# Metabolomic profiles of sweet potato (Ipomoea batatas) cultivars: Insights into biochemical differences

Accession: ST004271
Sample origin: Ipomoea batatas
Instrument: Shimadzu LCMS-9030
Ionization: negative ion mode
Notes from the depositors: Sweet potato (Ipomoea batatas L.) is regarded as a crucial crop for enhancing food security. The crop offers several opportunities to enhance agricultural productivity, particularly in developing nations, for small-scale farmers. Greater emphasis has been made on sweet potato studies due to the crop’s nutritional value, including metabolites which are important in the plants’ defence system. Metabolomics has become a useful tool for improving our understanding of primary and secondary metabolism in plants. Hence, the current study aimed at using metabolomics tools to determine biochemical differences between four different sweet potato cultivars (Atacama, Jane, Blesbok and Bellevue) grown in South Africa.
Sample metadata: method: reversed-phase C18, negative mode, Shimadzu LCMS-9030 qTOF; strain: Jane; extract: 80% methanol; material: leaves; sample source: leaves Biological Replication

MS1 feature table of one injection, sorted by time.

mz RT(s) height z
421.0758 36 7.6e3 1
161.0452 36 4.6e3 -
215.0326 36 1.1e4 -
276.0336 36 7.2e3 -
377.0859 36 4.3e4 1
478.1421 36 1.4e4 1
451.1226 36 5.4e3 -
242.0515 36 5.4e3 1
404.1049 37 1.4e5 1
533.1730 37 9.0e4 1
191.0560 37 1.2e5 -
383.1198 37 1.3e4 1
383.0835 37 4.8e3 -
207.0508 37 5.7e3 1
192.0595 37 1.0e4 1
165.0401 38 4.4e3 -
475.1314 38 4.5e3 1
527.1389 39 1.5e4 1
133.0138 39 3.2e4 1
115.0032 39 5.4e3 -
317.0549 39 1.0e4 -
173.0088 40 1.0e4 1
185.0219 40 8.3e3 -
191.0196 40 1.9e5 -
203.0195 40 6.3e3 1
111.0083 41 3.1e4 1
192.0231 41 1.8e4 -
193.0245 42 4.7e3 -
458.9590 43 1.2e4 1
421.0031 43 3.0e4 -
556.9284 43 4.6e3 -
422.0065 44 4.5e3 -
405.0240 44 1.1e4 -
442.9781 44 7.5e3 -
435.9588 45 5.0e3 1
439.0778 47 1.2e4 1
431.1048 49 6.1e3 1
322.1146 51 4.6e3 1
461.1517 51 4.4e3 -
369.0830 52 7.3e3 -
359.0987 56 7.0e3 1
371.0986 58 8.4e3 1
331.0673 59 4.5e3 -
341.0881 75 8.0e3 -
369.0829 87 5.3e3 -
353.0883 91 3.4e5 1
451.0576 91 8.0e3 -
707.1842 91 3.6e4 1
729.1661 91 1.7e4 -
375.0702 92 2.7e4 -
730.1697 92 6.7e3 -
376.0735 93 5.2e3 -
373.0336 101 4.7e3 -
341.0881 103 2.2e4 1
137.0240 108 5.6e3 -
533.1310 120 5.1e3 -
359.0776 123 1.2e4 -
339.0724 131 1.0e4 1
353.0881 135 3.0e4 1
369.0830 139 1.6e4 1
439.0886 162 1.1e4 -
341.0879 171 1.9e4 -
179.0347 175 4.5e4 1
135.0447 175 6.3e3 -
421.0756 176 1.6e4 -
695.1843 178 5.1e3 1
708.3730 185 4.6e3 -
707.3749 187 4.9e3 -
708.3434 187 7.4e3 -
761.1008 189 4.9e3 1
355.0937 189 1.9e4 -
353.0132 189 4.8e3 -
191.0159 190 8.5e3 -
192.0594 190 4.5e3 -
707.1843 191 4.5e5 1
730.1694 191 2.4e4 -
451.0601 191 1.3e4 -
707.3862 191 4.9e3 -
191.0559 191 4.8e4 -
729.1662 191 6.6e4 -
760.0960 191 8.2e3 -
353.0882 192 4.4e5 1
731.1712 192 7.8e3 1
173.0452 193 5.2e3 -
727.1731 193 5.0e3 1
705.1687 193 4.6e3 -
708.3595 194 9.1e3 -
353.0105 194 5.6e3 -
658.1570 194 5.8e3 -
707.3705 196 7.2e3 -
375.0701 198 1.0e4 1
815.1666 200 4.7e3 1
439.0887 201 1.1e5 1
396.1021 201 4.5e3 -
461.0705 201 5.3e3 -
427.0885 204 5.2e3 -
443.1929 204 8.8e3 1
385.1145 205 7.8e3 1
459.1513 205 1.6e4 1
341.0881 205 9.8e3 1
395.0988 206 2.2e4 -
377.0553 207 2.2e4 1
369.0829 208 6.8e3 1
465.0174 208 7.8e3 1
543.0458 209 5.2e3 1
595.1680 210 1.1e4 1
305.0702 211 2.5e4 -
646.1788 211 5.4e3 1
375.0701 211 1.2e4 -
353.0882 211 3.1e5 1
729.1659 211 1.4e4 1
707.1842 212 6.6e4 1
191.0559 212 2.0e4 1
191.0147 212 6.5e3 -
784.1511 213 6.3e3 1
663.1400 213 5.3e3 1
711.1580 213 5.2e4 1
733.1412 213 4.5e3 1
313.0718 214 1.9e4 1
269.0820 214 4.9e3 1
715.1316 214 8.4e3 1
663.1760 214 4.8e3 -
406.1657 214 9.5e3 1
650.1526 214 8.0e3 1
393.0387 215 5.0e3 -
439.0887 215 3.4e4 1
617.1925 215 4.6e3 -
621.1655 216 1.9e4 1
891.1990 216 4.8e3 1
521.1309 216 8.5e3 1
533.1302 216 5.4e4 1
438.1410 216 3.7e4 1
263.0958 216 9.7e3 1
869.2159 217 2.7e4 -
292.0827 217 2.2e4 -
434.1047 217 8.3e3 2
679.1708 217 6.1e3 1
273.0075 217 4.8e3 -
696.1664 217 1.7e4 -
321.1015 217 8.4e3 1
795.2192 218 6.6e3 1
870.2196 218 1.2e4 1
399.1303 218 8.4e3 -
697.1690 218 5.2e3 1
379.1612 218 1.0e4 -
351.1295 218 4.9e3 1
868.2041 218 4.5e3 -
695.1629 219 4.6e4 -
387.1665 219 1.2e5 1
455.1544 219 5.0e3 -
867.2008 220 8.6e3 -
371.0986 220 1.1e4 1
303.0909 220 7.7e3 1
531.1152 221 8.1e4 1
367.1038 221 2.0e4 1
467.1596 221 4.7e3 -
553.0972 221 4.8e3 1
347.1351 221 4.4e3 1
471.1515 221 5.2e3 1
677.1773 221 4.5e3 -
161.0815 222 7.5e3 -
385.1146 222 6.4e3 1
409.5908 222 5.3e3 2
955.2171 222 4.5e3 -
820.1894 223 4.5e4 1
595.0774 223 3.0e4 1
431.1926 223 1.3e4 1
469.0818 223 6.2e3 1
485.1308 224 7.5e3 -
619.1316 224 6.2e3 -
429.1406 224 5.6e3 1
433.1086 224 4.5e3 -
515.6234 224 1.5e4 -
781.1642 224 5.2e3 1
449.1095 224 6.4e3 1
547.1473 224 4.9e3 1
395.1926 225 1.2e4 1
563.2355 225 1.1e4 1
514.1135 225 6.5e3 2
517.2306 225 8.6e3 1
693.1475 226 2.9e4 1
537.1026 226 9.5e3 1
873.1902 226 5.0e3 1
516.6361 226 5.7e3 -
515.3550 226 5.4e3 2
515.5694 226 4.7e3 -
515.7619 227 5.9e3 -
515.6823 227 5.4e3 -
515.7324 227 5.6e3 -
515.8117 227 5.3e3 2
515.3230 227 6.9e3 -
515.9949 227 4.4e3 2
515.1206 227 6.8e5 1
516.2868 227 5.7e3 -
515.9381 227 5.5e3 -
515.9659 227 5.2e3 2
515.8348 227 4.7e3 -
516.0465 227 4.6e3 -
515.4135 228 6.7e3 1
516.2615 228 5.9e3 1
515.6512 228 5.6e3 -
516.0167 228 4.8e3 -
516.6640 228 4.5e3 1
354.0915 229 7.7e3 1
627.0494 229 1.7e4 1
353.0882 229 4.0e4 -
191.0559 229 6.1e3 1
353.0117 230 7.0e3 -
515.7110 230 6.3e3 -
613.0930 230 1.4e4 1
897.1211 230 3.7e4 1
557.0616 230 9.7e3 1
516.7442 230 5.1e3 -
985.3031 230 4.8e3 1
807.2192 231 2.6e4 1
380.9926 231 1.2e4 -
535.1104 231 5.6e3 1
609.1473 232 7.5e3 1
469.1751 232 5.8e3 1
601.1210 233 2.0e5 1
557.1310 233 5.2e4 1
463.0889 233 1.8e4 1
395.0987 233 1.1e4 1
353.0152 233 7.1e3 -
505.0996 234 7.2e3 -
367.1067 234 4.4e3 -
353.0146 234 5.9e3 -
695.1629 235 1.7e4 1
463.2556 235 4.7e3 1
921.2152 235 1.1e5 1
967.1270 235 8.9e3 1
304.9800 235 4.5e3 -
405.0867 236 1.9e5 1
881.1261 236 3.5e4 1
429.1444 236 6.3e3 -
364.9977 237 4.5e4 1
529.1361 237 1.4e4 1
725.2104 237 5.8e3 1
593.1523 237 1.7e4 1
417.1772 237 4.5e3 -
549.1988 237 5.3e4 -
551.2071 237 4.5e3 -
441.1443 238 3.4e4 1
449.2034 238 7.7e3 -
447.0939 238 3.1e4 1
550.2024 238 1.6e4 -
671.1201 238 1.4e4 1
193.0506 238 1.9e5 1
503.1780 239 2.6e4 1
489.1047 239 1.9e4 1
509.1674 239 8.6e3 1
591.1366 239 5.6e3 1
533.0946 240 8.2e3 1
707.1630 240 5.0e3 -
677.1526 240 7.0e4 1
403.1770 241 7.3e3 1
483.1513 241 7.0e3 -
547.2340 241 6.5e3 -
679.2622 241 5.7e3 -
511.2193 242 1.5e4 1
521.2614 242 6.9e3 1
545.1790 242 5.3e3 1
287.1501 242 1.3e4 1
499.1832 243 6.5e3 1
371.1350 243 5.4e3 -
623.2356 243 1.5e4 1
577.1936 243 8.1e3 -
473.1461 243 6.4e3 1
549.2443 244 1.2e4 1
495.1516 244 6.8e3 1
567.1187 244 2.4e4 1
503.2507 244 1.9e4 1
533.1671 244 5.4e3 1
417.2133 245 6.0e3 1
515.2544 245 5.6e3 -
783.2191 245 8.9e3 1
429.1758 245 5.3e3 1
545.1312 245 1.1e4 -
461.2397 246 1.2e4 -
591.2540 246 7.2e3 -
267.0909 246 4.5e4 1
635.2357 246 9.9e3 -
249.0616 246 5.9e3 -
413.1460 247 1.0e4 1
637.2506 247 6.7e3 1
823.2681 247 6.2e3 1
579.2093 247 3.4e4 1
593.1314 247 1.1e4 -
497.2053 247 5.3e3 -
593.2687 247 5.3e3 1
603.1763 247 5.5e4 1
765.2086 247 5.7e3 1
459.2242 248 1.3e4 1
551.2524 248 4.4e3 -
373.1871 249 1.4e4 1
413.2189 249 4.8e3 1
419.1929 249 7.2e3 1
479.2505 249 7.2e3 1
497.1670 249 1.3e4 1
681.2774 249 8.9e3 -
453.1773 249 6.2e3 1
603.2097 250 6.2e3 1
945.5974 250 4.9e3 1
677.4985 251 8.2e3 1
723.5041 251 1.1e5 1
713.4753 252 5.9e4 1
740.4940 252 5.3e3 1
509.1673 252 1.3e4 1
705.2055 252 6.8e3 1
465.1775 252 6.4e3 -
442.2454 252 5.7e3 1
664.2704 253 7.2e3 -
505.2660 253 1.8e4 1
311.1172 253 9.2e3 -
463.2550 253 6.2e3 -
666.2861 253 4.7e3 1
467.2136 253 4.4e3 1
619.2781 254 6.5e3 1
751.2834 254 5.3e3 1
623.2616 254 4.4e3 -
663.2670 254 1.9e4 -
617.2251 254 5.1e3 1
621.2560 254 3.2e4 1
535.2554 254 4.8e3 1
577.2668 255 1.5e4 1
487.1618 255 2.0e4 1
573.1623 256 7.1e4 1
619.2408 256 2.9e4 1
529.1724 256 2.7e4 1
533.2403 257 6.6e3 -
469.1752 257 5.1e3 -
575.2511 257 1.5e4 1
743.3512 257 4.7e3 -
589.1937 258 5.3e3 1
445.2455 258 5.3e3 -
453.1709 258 2.8e4 1
493.2133 259 5.3e3 1
949.6730 259 3.9e4 1
444.2611 259 9.0e3 -
349.0503 259 4.6e3 -
711.3598 259 4.5e3 1
939.6442 260 3.1e4 1
609.1995 260 5.2e3 -
535.2195 260 3.8e4 1
621.2206 260 6.0e3 -
375.2029 260 6.3e3 1
709.3450 260 5.8e3 -
715.2997 262 1.2e4 1
673.2892 262 7.9e3 1
434.2191 262 3.6e4 -
759.2899 262 2.0e4 1
493.2292 262 1.4e4 1
399.1794 262 6.0e3 -
666.2862 263 9.2e3 1
435.2221 263 1.2e4 -
665.2826 263 2.5e4 -
621.2931 263 6.8e3 1
369.1685 264 8.9e3 1
631.2080 265 4.9e3 -
414.1596 265 4.7e3 -
579.2820 265 5.4e3 1
729.2790 267 9.8e3 -
492.2974 267 7.4e3 1
643.2786 268 4.7e3 1
487.2556 268 3.4e4 -
685.2893 268 6.9e3 1
445.2456 269 7.4e3 -
488.2592 269 9.2e3 -
403.1978 271 1.5e4 1
327.2179 272 1.4e4 1
485.2400 272 5.4e3 1
361.1871 273 4.9e3 1
295.1222 273 4.6e3 -
225.0718 274 5.4e3 -
603.2824 277 1.1e4 -
647.2722 277 3.6e4 1
604.2855 277 4.5e3 -
213.1496 278 6.5e4 1
645.2565 281 7.7e3 -
919.4418 282 4.6e3 -
561.2717 282 8.0e3 1
563.2146 284 5.0e4 1
519.2245 284 2.2e4 1
683.2734 285 4.9e3 -
727.2635 286 8.0e3 -
207.1390 287 7.5e3 1
477.2138 289 1.6e4 1
581.2763 290 5.5e3 -
293.1760 293 1.7e4 1
239.0875 296 6.5e3 -
487.2557 299 5.5e4 1
445.2449 303 7.7e3 1
647.2719 308 6.7e3 1
493.2216 315 2.1e4 1
575.3081 317 6.8e3 -
593.2647 320 6.3e3 -
286.2389 324 5.9e3 -
309.2073 325 8.8e3 -
447.2392 329 4.5e3 -
693.3351 336 4.5e3 1
